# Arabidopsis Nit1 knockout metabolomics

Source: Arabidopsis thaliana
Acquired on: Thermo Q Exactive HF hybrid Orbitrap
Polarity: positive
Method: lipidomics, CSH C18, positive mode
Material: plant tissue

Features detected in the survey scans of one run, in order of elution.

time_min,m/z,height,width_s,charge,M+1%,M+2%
0.06,149.0235,2.6e6,4,-,-,-
0.08,163.1329,1.5e6,11,-,-,-
0.12,149.0235,2.6e6,5,-,-,-
0.23,149.0235,2.5e6,3,-,-,-
0.25,163.1330,1.3e6,6,-,-,-
0.26,149.0235,3.1e6,5,-,-,-
0.37,149.0234,3.1e6,4,-,-,-
0.37,436.1433,1.6e6,1,-,-,-
0.37,380.0806,1.1e6,1,-,-,-
0.38,212.0588,4.7e6,1,-,-,-
0.38,237.0692,4.4e6,1,-,-,-
0.38,741.2240,4.3e6,1,1,40,-
0.38,400.1456,3.3e6,2,-,-,-
0.38,236.1676,2.3e6,2,-,-,-
0.38,365.1055,1.8e6,1,-,-,-
0.38,207.0589,1.8e6,1,-,-,-
0.38,287.0552,1.3e6,2,-,-,-
0.38,372.1141,1.0e6,2,-,-,-
0.38,324.0935,8.2e5,1,-,-,-
0.38,206.0508,7.7e5,1,-,-,-
0.38,349.0888,5.7e5,1,-,-,-
0.38,138.1278,5.1e5,2,-,-,-
0.39,391.1205,4.7e6,1,-,-,-
0.39,194.0848,3.2e6,1,-,-,-
0.39,256.0815,2.9e6,1,-,-,-
0.39,433.1130,2.9e6,2,1,29,-
0.39,257.1166,2.4e6,1,-,-,-
0.39,299.1161,2.2e6,1,-,-,-
0.39,213.0905,1.6e6,1,-,-,-
0.39,315.1218,1.5e6,1,-,-,-
0.39,270.0973,1.3e6,1,-,-,-
0.39,398.1669,1.3e6,2,-,-,-
0.39,496.1051,1.2e6,1,-,-,-
0.39,570.2186,1.1e6,2,-,-,-
0.39,320.1342,1.1e6,1,-,-,-
0.39,197.0628,1.1e6,1,-,-,-
0.39,180.0689,1.1e6,1,-,-,-
0.39,145.0496,8.4e5,1,-,-,-
0.39,268.1037,6.2e5,1,-,-,-
0.39,124.0394,6.2e5,1,-,-,-
0.39,127.0390,4.9e5,1,-,-,-
0.39,332.1342,4.9e6,1,-,-,-
0.39,277.0686,4.6e6,1,-,-,-
0.39,303.0842,3.9e6,2,-,-,-
0.39,379.0428,3.8e6,2,1,15,-
0.39,203.0527,3.8e6,1,-,-,-
0.39,360.1655,3.4e6,2,1,17,-
0.39,330.1186,3.1e6,2,-,-,-
0.39,591.1480,2.9e6,1,1,26,-
0.39,307.0792,2.6e6,1,-,-,-
0.39,283.1323,2.2e6,1,1,12,-
0.39,321.0952,2.2e6,1,-,-,-
0.39,319.0792,2.1e6,1,-,-,-
0.39,158.0813,2.1e6,1,-,-,-
0.39,808.3033,2.1e6,3,-,-,-
0.39,136.0619,1.7e6,1,-,-,-
0.39,649.1177,1.6e6,1,-,-,-
0.39,663.1330,1.4e6,1,-,-,-
0.39,275.0762,1.4e6,1,-,-,-
0.39,535.1814,1.4e6,2,-,-,-
0.39,437.0784,1.4e6,2,-,-,-
0.39,373.1283,1.3e6,2,-,-,-
0.39,137.0631,1.2e6,2,-,-,-
0.39,390.1758,1.2e6,3,-,-,-
0.39,329.0635,1.2e6,1,-,-,-
0.39,158.0925,1.2e6,1,-,-,-
0.39,335.0740,1.2e6,1,-,-,-
0.39,163.0754,1.1e6,2,-,-,-
0.39,363.0685,1.1e6,1,-,-,-
0.39,193.0862,1.1e6,1,-,-,-
0.39,193.1260,1.1e6,1,-,-,-
0.39,365.1211,1.0e6,1,-,-,-
0.39,282.1549,1.0e6,2,-,-,-
0.39,538.2294,1.0e6,1,-,-,-
0.39,540.2449,9.4e5,3,-,-,-
0.39,370.1219,9.3e5,2,-,-,-
0.39,617.1500,9.2e5,1,-,-,-
0.39,561.1745,9.0e5,3,-,-,-
0.39,395.1317,8.9e5,1,-,-,-
0.39,487.1923,8.9e5,1,-,-,-
0.39,193.0499,8.2e5,7,-,-,-
0.39,532.0744,8.2e5,1,-,-,-
0.39,152.0568,7.3e5,2,-,-,-
0.39,169.0585,6.8e5,1,-,-,-
0.39,765.1781,6.4e5,1,-,-,-
0.39,355.1788,6.3e5,1,-,-,-
0.39,256.1393,6.3e5,1,-,-,-
0.39,134.0812,5.7e5,1,-,-,-
0.39,385.0533,5.4e5,1,-,-,-
0.39,387.1285,5.3e5,1,-,-,-
0.39,395.0748,4.9e5,1,-,-,-
0.39,162.0762,4.7e5,1,-,-,-
0.39,452.1175,4.7e5,2,-,-,-
0.39,355.1175,4.6e5,3,-,-,-
0.40,441.1370,4.2e6,1,-,-,-
0.40,261.1559,4.0e6,2,-,-,-
0.40,617.1257,3.5e6,2,1,31,-
0.40,146.0925,2.8e6,2,-,-,-
0.40,254.1613,2.7e6,2,-,-,-
0.40,192.1418,2.5e6,2,-,-,-
